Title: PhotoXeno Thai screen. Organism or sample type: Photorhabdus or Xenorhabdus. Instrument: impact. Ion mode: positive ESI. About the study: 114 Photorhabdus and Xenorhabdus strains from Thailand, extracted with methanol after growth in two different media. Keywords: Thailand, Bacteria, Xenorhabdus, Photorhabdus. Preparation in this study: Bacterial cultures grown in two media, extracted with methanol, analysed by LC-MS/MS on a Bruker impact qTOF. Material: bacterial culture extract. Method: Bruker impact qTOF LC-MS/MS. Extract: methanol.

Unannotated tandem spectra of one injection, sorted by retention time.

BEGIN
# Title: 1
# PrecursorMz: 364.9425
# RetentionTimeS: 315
(95.084 3);
(109.100 3);
(129.101 15);
(175.148 1);
(193.159 1);
(257.197 5);
(278.247 2);
(289.217 2);
(294.892 7);
(295.227 3);
(296.258 2);
(353.267 4);
(354.944 2);
(355.278 1);
(358.943 26);
(359.276 18);
(359.943 2);
(360.946 6);
(361.280 6);
(364.946 100)
END

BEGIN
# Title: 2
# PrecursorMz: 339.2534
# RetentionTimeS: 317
(100.111 5);
(114.090 92);
(115.094 6);
(141.113 8);
(142.086 100);
(143.089 7);
(185.165 27);
(196.133 5);
(213.160 35);
(214.163 4);
(227.181 6);
(244.213 33);
(255.170 8);
(326.243 33);
(327.247 6)
END

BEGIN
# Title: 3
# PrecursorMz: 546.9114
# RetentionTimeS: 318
(116.070 13);
(129.100 10);
(175.120 2);
(213.124 10);
(229.153 2);
(257.198 3);
(296.258 3);
(326.245 3);
(341.771 16);
(342.272 5);
(357.297 4);
(364.948 3);
(385.293 6);
(501.338 10);
(502.342 3);
(533.908 7);
(534.412 3);
(537.913 2);
(538.409 2);
(539.908 3);
(540.407 3);
(546.916 100)
END

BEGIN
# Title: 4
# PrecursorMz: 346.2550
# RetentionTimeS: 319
(114.090 67);
(115.094 16);
(141.113 9);
(142.086 100);
(143.089 28);
(185.165 43);
(186.168 16);
(213.160 46);
(214.163 21);
(227.181 5);
(236.196 9);
(244.213 31);
(245.216 17);
(255.170 7);
(326.244 42);
(327.247 42);
(328.249 9);
(341.770 7);
(342.272 100);
(342.773 56);
(343.276 8)
END

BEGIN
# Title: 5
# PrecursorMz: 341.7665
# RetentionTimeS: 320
(100.111 7);
(112.086 7);
(114.090 90);
(115.094 6);
(128.106 4);
(141.113 8);
(142.086 100);
(143.089 7);
(185.165 31);
(196.133 6);
(213.160 38);
(214.163 4);
(227.180 6);
(244.213 32);
(245.216 4);
(255.170 8);
(326.244 37);
(327.247 7);
(340.260 8);
(341.771 14)
END

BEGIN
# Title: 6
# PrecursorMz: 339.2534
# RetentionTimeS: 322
(100.111 8);
(112.086 8);
(114.090 91);
(115.094 5);
(128.106 4);
(141.113 7);
(142.086 100);
(143.089 8);
(156.102 4);
(185.165 29);
(196.133 5);
(213.159 36);
(227.180 6);
(244.213 32);
(245.215 4);
(255.170 7);
(326.244 36);
(327.247 6)
END

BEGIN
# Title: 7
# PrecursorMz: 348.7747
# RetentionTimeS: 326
(100.111 25);
(112.086 5);
(114.090 98);
(115.094 7);
(128.106 62);
(141.113 12);
(142.086 100);
(143.089 8);
(156.101 50);
(185.165 32);
(199.180 9);
(210.148 7);
(213.160 46);
(214.163 6);
(227.180 10);
(244.213 56);
(245.216 7);
(269.186 9);
(326.243 27);
(327.247 5);
(340.259 25);
(348.778 25)
END

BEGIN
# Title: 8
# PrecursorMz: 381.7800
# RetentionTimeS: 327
(95.059 8);
(112.086 49);
(114.090 30);
(116.069 6);
(142.086 43);
(171.150 6);
(185.165 24);
(196.133 27);
(199.145 7);
(199.162 35);
(213.159 100);
(214.163 7);
(225.171 38);
(227.176 7);
(269.701 56);
(270.204 14);
(312.228 51);
(313.230 9);
(326.244 76);
(326.746 15);
(327.247 9);
(381.783 10)
END

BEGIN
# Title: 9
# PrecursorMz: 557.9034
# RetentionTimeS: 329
(116.070 24);
(129.102 20);
(175.120 8);
(201.124 7);
(213.124 21);
(213.159 7);
(257.197 7);
(348.778 32);
(349.279 10);
(365.952 16);
(385.292 11);
(441.270 6);
(515.355 27);
(547.923 100);
(548.426 53);
(548.925 21);
(549.430 7);
(553.924 39);
(554.428 44);
(554.926 17);
(556.265 7);
(557.907 30)
END

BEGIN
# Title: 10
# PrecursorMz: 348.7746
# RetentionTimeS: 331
(100.111 81);
(101.114 5);
(112.086 5);
(114.090 88);
(115.094 5);
(128.106 35);
(141.113 10);
(142.086 100);
(143.089 7);
(156.102 29);
(185.165 26);
(199.180 11);
(213.160 27);
(227.177 22);
(244.213 40);
(245.216 5);
(255.171 8);
(258.229 5);
(326.244 13);
(340.259 36);
(341.263 7);
(348.778 21)
END

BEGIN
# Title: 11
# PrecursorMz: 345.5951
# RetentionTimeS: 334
(100.111 62);
(112.086 9);
(114.090 57);
(128.106 19);
(129.102 8);
(141.113 14);
(142.086 100);
(143.089 7);
(155.117 6);
(156.101 25);
(185.165 44);
(199.180 15);
(213.160 52);
(214.163 6);
(227.176 24);
(244.213 23);
(258.228 22);
(269.186 6);
(326.244 55);
(327.246 10);
(340.258 47);
(341.263 9)
END

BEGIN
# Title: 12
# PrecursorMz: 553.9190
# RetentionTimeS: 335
(116.070 9);
(129.102 11);
(148.075 14);
(150.090 11);
(160.043 13);
(213.123 6);
(261.160 5);
(266.085 36);
(267.087 5);
(269.186 9);
(283.111 42);
(284.114 6);
(364.946 8);
(385.292 6);
(396.194 13);
(445.247 5);
(546.915 20);
(547.417 14);
(547.918 6);
(551.289 68);
(552.292 24);
(553.923 100)
END

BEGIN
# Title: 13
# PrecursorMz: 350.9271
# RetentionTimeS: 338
(100.111 47);
(114.090 49);
(128.106 23);
(129.102 9);
(141.113 12);
(142.086 76);
(156.101 28);
(185.165 34);
(199.180 18);
(213.160 40);
(227.176 20);
(244.213 23);
(258.229 20);
(269.186 7);
(326.244 43);
(327.248 9);
(340.260 32);
(344.926 8);
(345.262 7);
(348.778 100);
(349.280 44);
(350.931 24)
END

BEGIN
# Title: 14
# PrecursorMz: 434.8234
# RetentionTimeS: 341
(116.071 5);
(129.101 10);
(132.101 5);
(159.113 69);
(160.115 8);
(173.129 5);
(183.149 5);
(187.107 51);
(188.110 5);
(201.124 5);
(202.143 6);
(211.144 15);
(229.154 9);
(245.186 100);
(246.189 21);
(300.192 28);
(301.197 4);
(326.208 26);
(364.951 4);
(365.282 6);
(378.288 5);
(431.285 5)
END

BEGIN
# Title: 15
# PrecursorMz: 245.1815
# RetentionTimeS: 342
(95.085 46);
(98.060 38);
(103.053 24);
(105.070 18);
(107.084 12);
(109.100 30);
(111.088 13);
(112.075 20);
(115.053 13);
(115.085 14);
(120.079 73);
(123.115 13);
(129.101 100);
(130.085 21);
(131.088 19);
(132.101 24);
(139.085 29);
(147.113 14);
(154.073 23);
(174.041 11);
(191.117 13);
(196.148 14)
END

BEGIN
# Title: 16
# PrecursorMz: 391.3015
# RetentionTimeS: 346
(95.059 4);
(112.086 33);
(114.090 49);
(142.086 100);
(143.089 7);
(150.129 4);
(185.165 17);
(196.133 19);
(213.160 27);
(220.167 31);
(225.171 26);
(227.175 15);
(255.170 18);
(276.710 37);
(277.211 11);
(326.244 65);
(327.247 11);
(333.252 26);
(333.753 9);
(340.259 17);
(388.792 4)
END

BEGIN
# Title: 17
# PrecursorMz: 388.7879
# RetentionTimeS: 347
(112.086 35);
(114.090 46);
(142.086 100);
(143.089 7);
(150.129 4);
(185.165 18);
(196.133 19);
(213.160 27);
(220.167 32);
(225.171 27);
(227.175 16);
(255.170 17);
(276.710 40);
(277.211 13);
(282.715 5);
(326.244 68);
(327.247 13);
(333.252 29);
(333.753 11);
(340.259 19);
(388.791 5)
END

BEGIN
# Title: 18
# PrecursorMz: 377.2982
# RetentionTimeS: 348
(114.090 20);
(142.086 39);
(150.129 15);
(185.165 12);
(196.133 29);
(202.191 46);
(203.194 5);
(213.160 21);
(220.168 91);
(227.175 7);
(255.170 6);
(276.710 100);
(277.211 33);
(277.713 6);
(326.244 87);
(327.247 16);
(333.252 57);
(333.753 22);
(334.255 5);
(340.259 6)
END

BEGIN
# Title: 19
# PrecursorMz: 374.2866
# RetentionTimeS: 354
(97.100 4);
(129.102 37);
(257.197 10);
(294.892 11);
(295.226 8);
(358.946 6);
(364.286 27);
(364.954 20);
(365.286 6);
(368.285 9);
(370.290 100);
(370.959 74);
(371.293 14);
(374.290 60)
END

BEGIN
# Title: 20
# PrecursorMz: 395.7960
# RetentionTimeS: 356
(100.111 4);
(114.090 65);
(115.094 4);
(141.113 5);
(142.086 100);
(143.089 7);
(185.165 30);
(196.133 6);
(213.160 35);
(214.163 4);
(227.176 8);
(244.213 13);
(255.170 18);
(292.236 9);
(326.244 59);
(327.247 10);
(340.259 14);
(357.297 20)
END

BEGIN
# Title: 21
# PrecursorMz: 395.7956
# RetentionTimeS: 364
(100.111 13);
(112.086 27);
(114.090 50);
(129.101 9);
(142.086 100);
(143.089 7);
(185.165 23);
(196.133 13);
(213.160 28);
(220.168 20);
(227.175 18);
(239.186 16);
(255.170 12);
(276.710 27);
(277.211 9);
(326.244 67);
(327.247 12);
(340.259 38);
(340.761 9);
(354.275 8);
(357.297 7);
(369.953 11)
END

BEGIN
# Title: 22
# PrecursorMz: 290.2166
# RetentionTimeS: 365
(95.084 15);
(97.099 5);
(107.084 6);
(109.100 8);
(115.086 21);
(121.100 5);
(128.106 8);
(129.102 100);
(130.104 8);
(144.044 49);
(145.046 5);
(146.026 5);
(240.172 5);
(257.197 22);
(258.196 5);
(266.203 9);
(266.705 6);
(275.206 6);
(280.222 9);
(280.889 5);
(286.224 6);
(290.221 38)
END

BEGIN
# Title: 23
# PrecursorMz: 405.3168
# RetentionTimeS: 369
(100.111 100);
(114.090 56);
(128.106 30);
(142.086 95);
(143.089 7);
(156.101 38);
(185.165 35);
(199.180 7);
(213.160 40);
(227.176 16);
(244.213 15);
(255.170 12);
(269.186 11);
(299.244 16);
(326.243 55);
(327.247 10);
(340.259 50);
(341.262 10);
(354.275 10);
(357.297 11);
(371.313 12);
(405.320 27)
END

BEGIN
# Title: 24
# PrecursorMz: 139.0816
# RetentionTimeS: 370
(96.044 12);
(96.066 8);
(98.983 28);
(107.038 16);
(108.951 20);
(110.058 100);
(111.091 10);
(114.045 12);
(115.040 11);
(122.083 12)
END

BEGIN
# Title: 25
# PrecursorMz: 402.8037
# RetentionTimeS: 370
(100.111 99);
(112.086 9);
(114.090 57);
(128.106 30);
(142.086 100);
(156.101 39);
(185.165 34);
(199.180 8);
(213.160 43);
(227.176 20);
(244.213 14);
(255.170 12);
(269.186 12);
(299.244 14);
(326.244 57);
(327.247 11);
(340.259 47);
(341.262 9);
(347.267 8);
(354.275 13);
(357.297 12);
(371.313 12)
END

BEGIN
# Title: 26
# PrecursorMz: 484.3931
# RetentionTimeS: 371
(116.069 38);
(129.101 20);
(130.064 48);
(132.081 9);
(144.080 17);
(156.079 20);
(159.091 88);
(160.095 9);
(169.076 20);
(170.060 23);
(187.086 20);
(199.086 10);
(214.097 100);
(228.113 8);
(271.124 8);
(283.124 18);
(285.124 12);
(328.144 20);
(345.170 81);
(346.175 9);
(356.140 14);
(373.165 28)
END

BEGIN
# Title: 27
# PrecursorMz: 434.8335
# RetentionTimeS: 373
(114.091 32);
(129.102 35);
(142.086 55);
(166.086 14);
(185.165 17);
(196.133 21);
(202.192 15);
(213.160 50);
(220.167 13);
(269.187 14);
(276.710 25);
(279.170 37);
(312.227 13);
(326.244 100);
(327.248 14);
(333.252 28);
(333.752 14);
(340.258 14);
(378.961 23);
(385.292 12);
(389.794 14);
(434.834 44)
END

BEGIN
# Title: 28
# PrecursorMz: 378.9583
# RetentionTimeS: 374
(95.084 2);
(109.100 1);
(129.102 15);
(130.105 1);
(257.197 4);
(289.217 1);
(294.892 5);
(295.226 3);
(338.306 1);
(364.946 2);
(367.283 2);
(368.958 4);
(369.291 4);
(372.958 13);
(373.291 10);
(373.957 1);
(374.961 21);
(375.296 19);
(375.964 3);
(376.780 6);
(377.281 3);
(378.962 100)
END

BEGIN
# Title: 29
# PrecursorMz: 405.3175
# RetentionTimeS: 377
(100.111 9);
(114.090 60);
(128.106 5);
(141.113 5);
(142.086 100);
(143.089 8);
(156.101 8);
(185.165 29);
(196.133 5);
(199.180 5);
(213.160 35);
(227.176 16);
(255.170 10);
(258.229 12);
(269.186 8);
(299.244 11);
(326.244 67);
(327.247 12);
(340.259 20);
(354.275 7);
(371.313 15);
(405.320 17)
END

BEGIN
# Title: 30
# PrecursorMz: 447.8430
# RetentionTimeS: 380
(112.086 6);
(114.090 27);
(129.101 6);
(142.086 56);
(143.089 5);
(173.129 17);
(185.165 21);
(196.134 6);
(201.123 17);
(213.160 36);
(227.177 8);
(245.186 24);
(255.170 7);
(276.710 7);
(312.228 6);
(326.244 100);
(327.247 16);
(333.252 9);
(340.259 13);
(389.794 8);
(439.327 12);
(447.848 6)
END

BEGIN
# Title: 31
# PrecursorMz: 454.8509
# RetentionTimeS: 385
(100.111 62);
(114.090 36);
(129.102 14);
(142.086 68);
(185.165 36);
(196.134 15);
(213.160 44);
(220.168 11);
(225.171 16);
(227.176 28);
(244.214 13);
(255.170 13);
(276.709 12);
(283.717 11);
(326.244 100);
(327.247 18);
(340.260 86);
(341.262 15);
(354.276 11);
(396.801 14);
(439.327 14);
(453.342 19)
END

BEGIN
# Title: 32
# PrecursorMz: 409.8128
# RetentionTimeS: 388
(95.084 5);
(100.111 75);
(114.090 100);
(128.106 49);
(129.102 37);
(141.113 6);
(142.086 61);
(143.090 6);
(156.101 30);
(185.164 9);
(199.180 7);
(210.149 5);
(213.160 13);
(227.175 12);
(244.212 5);
(257.198 6);
(258.228 10);
(269.186 6);
(326.244 7);
(340.260 8);
(354.275 8);
(371.312 5)
END

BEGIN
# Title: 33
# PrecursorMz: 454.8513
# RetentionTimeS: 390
(100.111 17);
(112.086 7);
(114.091 32);
(142.086 71);
(143.089 6);
(185.165 23);
(196.133 8);
(213.160 34);
(220.168 5);
(227.176 15);
(255.170 12);
(276.710 8);
(326.244 100);
(327.247 18);
(333.252 5);
(340.260 39);
(341.262 6);
(348.779 8);
(396.802 10);
(439.327 8);
(453.343 9);
(454.856 6)
END

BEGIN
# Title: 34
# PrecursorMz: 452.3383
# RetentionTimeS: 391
(100.111 5);
(114.090 11);
(142.086 25);
(185.165 16);
(186.168 7);
(213.160 24);
(214.163 15);
(227.175 5);
(235.180 10);
(236.184 13);
(255.170 5);
(326.244 73);
(327.247 100);
(328.250 20);
(340.260 13)
END

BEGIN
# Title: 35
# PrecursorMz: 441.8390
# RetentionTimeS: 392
(185.165 11);
(213.160 18);
(235.181 16);
(245.186 5);
(326.243 100)
END

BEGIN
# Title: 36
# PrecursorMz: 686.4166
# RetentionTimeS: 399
(116.070 5);
(196.133 5);
(213.159 8);
(326.243 100);
(327.247 23);
(439.328 33);
(440.330 12);
(552.410 9);
(553.414 5);
(686.422 5)
END

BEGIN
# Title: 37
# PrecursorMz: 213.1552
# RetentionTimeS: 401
(95.084 13);
(98.059 14);
(101.107 5);
(105.069 6);
(112.075 7);
(114.090 100);
(115.088 10);
(119.086 5);
(129.101 52);
(138.128 10);
(140.050 10);
(142.085 4);
(147.113 4);
(154.072 9);
(155.152 5);
(166.087 5);
(167.060 19);
(168.063 5);
(191.117 6);
(208.146 5);
(209.128 5);
(211.145 5)
END

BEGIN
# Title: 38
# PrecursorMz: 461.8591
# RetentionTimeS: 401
(100.111 45);
(114.090 36);
(128.107 7);
(129.102 8);
(142.086 87);
(156.101 20);
(185.165 29);
(196.133 7);
(213.160 39);
(214.163 7);
(227.175 19);
(255.171 12);
(269.186 14);
(283.718 8);
(326.244 100);
(327.247 18);
(340.259 53);
(341.262 11);
(354.275 15);
(355.786 10);
(403.810 8);
(461.862 11)
END

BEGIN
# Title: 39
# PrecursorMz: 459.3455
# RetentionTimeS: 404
(100.111 37);
(114.090 42);
(128.106 7);
(129.101 18);
(142.086 74);
(143.088 8);
(156.101 13);
(185.165 28);
(196.133 6);
(199.180 8);
(213.160 36);
(227.175 15);
(255.171 12);
(326.244 100);
(327.247 20);
(340.260 50);
(341.263 12);
(354.274 15);
(355.786 10);
(403.808 7);
(439.329 9);
(453.343 7)
END

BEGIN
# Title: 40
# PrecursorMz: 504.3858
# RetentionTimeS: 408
(114.091 10);
(116.070 8);
(129.101 7);
(142.086 25);
(185.165 11);
(196.134 7);
(213.160 24);
(214.163 4);
(227.175 7);
(255.170 4);
(326.244 100);
(327.247 15);
(340.260 15);
(389.794 5);
(439.328 18);
(440.333 5);
(453.343 4);
(504.390 7)
END

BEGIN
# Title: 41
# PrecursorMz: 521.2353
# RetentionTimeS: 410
(116.070 20);
(129.102 7);
(159.092 100);
(160.095 10);
(187.087 8);
(202.086 8);
(285.123 13);
(302.151 5);
(388.165 5)
END

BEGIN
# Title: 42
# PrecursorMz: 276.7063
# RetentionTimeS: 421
(95.085 9);
(105.069 7);
(107.009 5);
(109.101 5);
(115.087 12);
(121.100 6);
(129.101 74);
(142.040 5);
(155.060 8);
(191.086 63);
(191.119 5);
(192.093 87);
(197.128 5);
(202.078 20);
(203.086 26);
(204.093 21);
(205.100 19);
(205.133 11);
(220.088 100);
(235.111 7);
(240.169 5);
(257.197 9)
END

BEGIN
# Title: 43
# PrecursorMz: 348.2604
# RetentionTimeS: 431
(95.085 18);
(98.097 6);
(100.075 5);
(102.090 5);
(107.084 6);
(109.100 6);
(112.075 5);
(114.090 100);
(115.092 11);
(129.101 43);
(132.044 5);
(142.086 48);
(143.087 6);
(147.117 5);
(179.115 5);
(185.163 5);
(195.150 5);
(197.163 6);
(235.180 45);
(257.198 4);
(320.882 6);
(337.241 5)
END

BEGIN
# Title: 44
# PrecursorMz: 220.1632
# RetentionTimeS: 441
(105.070 24);
(110.984 17);
(113.961 17);
(114.090 21);
(116.058 26);
(118.075 17);
(128.062 15);
(129.104 18);
(134.955 24);
(146.094 25);
(147.043 15);
(147.110 16);
(165.068 28);
(169.077 17);
(182.118 14);
(189.070 28);
(190.078 30);
(191.086 100);
(191.140 14);
(192.091 40);
(193.104 19);
(202.083 20)
END

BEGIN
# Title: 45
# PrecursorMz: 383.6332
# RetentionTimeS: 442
(95.084 32);
(109.101 13);
(115.085 34);
(129.101 92);
(132.101 15);
(243.182 13);
(257.199 21);
(290.220 20);
(303.099 21);
(308.975 13);
(358.940 15);
(369.768 26);
(376.288 14);
(377.961 22);
(378.286 100);
(378.788 38);
(378.821 16);
(379.290 15);
(379.315 18);
(380.300 13);
(381.274 14);
(381.952 35)
END

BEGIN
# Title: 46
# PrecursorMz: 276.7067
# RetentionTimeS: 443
(95.084 9);
(105.069 36);
(109.100 5);
(114.090 53);
(115.053 11);
(115.091 5);
(129.101 23);
(142.040 5);
(142.086 6);
(185.164 13);
(190.077 8);
(191.086 58);
(192.093 100);
(197.130 5);
(202.077 20);
(203.086 32);
(204.093 12);
(205.100 10);
(213.161 5);
(219.080 5);
(220.089 88);
(235.111 12)
END

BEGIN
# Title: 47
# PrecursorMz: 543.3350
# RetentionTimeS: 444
(112.111 6);
(114.090 6);
(128.106 12);
(142.086 6);
(155.118 16);
(171.149 32);
(172.097 10);
(196.133 12);
(199.144 27);
(225.160 11);
(227.140 6);
(227.176 24);
(245.186 27);
(253.154 7);
(255.170 18);
(271.165 37);
(299.160 32);
(312.228 100);
(313.231 16);
(412.245 8);
(425.312 31);
(426.315 8)
END

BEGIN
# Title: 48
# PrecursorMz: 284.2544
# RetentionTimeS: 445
(95.085 17);
(105.069 50);
(114.090 100);
(115.053 15);
(127.053 7);
(129.102 42);
(142.086 16);
(167.061 26);
(185.165 14);
(190.077 9);
(191.085 67);
(192.093 96);
(193.097 21);
(202.078 27);
(203.085 27);
(204.091 9);
(205.099 13);
(219.081 8);
(220.088 92);
(221.091 18);
(235.113 9);
(257.197 7)
END

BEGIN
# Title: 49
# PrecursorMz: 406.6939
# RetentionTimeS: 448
(129.103 5);
(130.064 7);
(220.168 3);
(276.709 8);
(277.213 4);
(284.115 5);
(306.130 3);
(326.245 3);
(327.151 6);
(327.652 3);
(328.142 6);
(333.250 4);
(340.259 4);
(341.151 3);
(350.155 30);
(350.657 11);
(351.157 3);
(384.685 8);
(385.186 3);
(397.693 7);
(398.194 3);
(406.697 100)
END

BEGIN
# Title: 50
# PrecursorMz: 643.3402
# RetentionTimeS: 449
(129.102 4);
(142.085 7);
(171.150 21);
(196.133 5);
(199.144 29);
(213.160 18);
(298.212 26);
(312.228 100);
(313.231 16);
(326.244 15);
(411.296 32);
(412.301 7);
(413.183 5);
(425.312 5);
(524.380 17);
(525.383 4)
END

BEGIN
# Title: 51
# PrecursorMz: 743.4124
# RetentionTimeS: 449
(100.111 53);
(142.086 11);
(185.164 8);
(196.133 14);
(197.130 4);
(210.149 15);
(213.159 18);
(227.176 10);
(326.245 22);
(340.260 100);
(341.263 17);
(413.183 7);
(453.344 44);
(454.348 15);
(471.245 6);
(512.246 4);
(566.425 25);
(567.430 10)
END

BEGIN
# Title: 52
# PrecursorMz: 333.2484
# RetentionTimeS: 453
(105.069 20);
(114.091 19);
(115.086 7);
(122.095 14);
(129.101 24);
(142.085 14);
(150.129 49);
(182.116 12);
(185.165 23);
(196.133 19);
(213.160 81);
(214.165 12);
(220.167 34);
(221.165 20);
(227.176 5);
(235.180 16);
(260.198 7);
(269.702 7);
(276.710 6);
(312.226 7);
(326.244 100);
(327.247 18)
END

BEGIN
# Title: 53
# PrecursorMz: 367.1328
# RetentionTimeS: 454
(100.111 15);
(101.105 4);
(114.089 9);
(115.086 4);
(118.064 8);
(129.101 25);
(130.065 7);
(185.164 8);
(195.063 72);
(196.069 5);
(213.158 4);
(257.197 6);
(281.099 100);
(282.101 13);
(326.246 6);
(367.137 100)
END

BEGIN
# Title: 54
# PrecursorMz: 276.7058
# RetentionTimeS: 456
(95.084 4);
(105.032 9);
(105.068 6);
(115.053 7);
(127.054 4);
(129.102 23);
(139.087 5);
(142.041 7);
(165.069 4);
(178.079 10);
(190.077 7);
(191.085 69);
(192.093 98);
(193.097 5);
(202.078 20);
(203.086 35);
(204.093 22);
(205.100 17);
(219.081 7);
(220.088 100);
(235.114 5)
END

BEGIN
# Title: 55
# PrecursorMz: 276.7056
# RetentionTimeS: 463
(129.102 15);
(150.130 6);
(190.076 5);
(191.085 6);
(192.093 35);
(203.085 17);
(204.094 6);
(205.101 18);
(220.088 100);
(231.081 5);
(235.112 19);
(263.105 4)
END

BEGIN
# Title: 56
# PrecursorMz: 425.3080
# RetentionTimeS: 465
(97.099 4);
(114.090 15);
(129.101 19);
(130.064 9);
(142.085 9);
(171.149 56);
(172.151 10);
(196.133 100);
(197.136 10);
(199.144 33);
(200.147 5);
(213.158 7);
(227.175 8);
(312.228 77);
(313.232 12);
(425.313 28)
END

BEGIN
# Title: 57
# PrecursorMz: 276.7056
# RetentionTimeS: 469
(114.091 50);
(115.093 7);
(129.102 9);
(142.086 13);
(150.129 100);
(154.122 5);
(164.127 5);
(182.118 15);
(185.165 50);
(186.166 6);
(191.087 5);
(192.093 29);
(196.133 22);
(203.085 18);
(204.091 6);
(205.101 17);
(206.171 5);
(213.159 38);
(214.165 5);
(220.088 91);
(220.168 8);
(235.113 8)
END

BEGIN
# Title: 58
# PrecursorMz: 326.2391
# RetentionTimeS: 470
(100.075 27);
(105.069 16);
(114.090 52);
(128.070 8);
(142.086 7);
(154.157 5);
(171.149 10);
(185.165 100);
(186.167 6);
(196.134 8);
(213.160 26);
(220.977 7);
(312.228 7)
END

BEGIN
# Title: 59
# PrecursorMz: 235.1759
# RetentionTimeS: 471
(95.048 16);
(101.061 22);
(103.054 18);
(104.993 18);
(105.068 100);
(105.918 15);
(115.055 14);
(117.056 24);
(117.070 12);
(118.060 15);
(123.090 12);
(129.106 16);
(130.084 16);
(149.130 16);
(151.921 13);
(155.060 23);
(191.086 32);
(192.093 14);
(202.074 28);
(205.031 12);
(207.114 15);
(220.086 38)
END

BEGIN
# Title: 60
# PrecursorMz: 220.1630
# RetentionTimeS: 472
(98.094 11);
(105.069 76);
(106.076 10);
(112.074 10);
(114.091 30);
(115.093 11);
(122.095 42);
(123.100 12);
(140.039 10);
(150.130 22);
(165.065 17);
(169.171 12);
(173.080 11);
(179.045 11);
(182.121 26);
(185.166 24);
(191.020 11);
(191.086 100);
(192.094 35);
(192.124 10);
(193.093 10);
(207.032 17)
END

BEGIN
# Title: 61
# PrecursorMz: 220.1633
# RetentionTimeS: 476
(101.950 19);
(105.068 77);
(107.047 15);
(114.091 62);
(115.052 33);
(116.057 16);
(119.049 28);
(120.989 16);
(121.101 16);
(122.095 16);
(143.073 16);
(144.059 14);
(150.130 19);
(176.104 17);
(180.038 24);
(182.117 38);
(185.164 49);
(191.086 100);
(192.094 82);
(193.099 23);
(205.161 15);
(217.105 24)
END

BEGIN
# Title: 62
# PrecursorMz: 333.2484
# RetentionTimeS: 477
(105.069 13);
(114.090 12);
(122.095 6);
(142.086 9);
(150.129 33);
(164.127 4);
(185.165 22);
(196.133 29);
(213.160 28);
(220.168 75);
(235.181 28);
(276.709 20);
(277.211 6);
(326.244 100);
(327.247 14)
END

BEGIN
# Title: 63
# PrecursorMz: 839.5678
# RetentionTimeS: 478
(142.085 7);
(185.164 5);
(196.133 17);
(213.160 15);
(326.244 100);
(327.246 19);
(439.327 45);
(440.330 15);
(552.413 18);
(553.415 6);
(665.493 11);
(666.498 5)
END
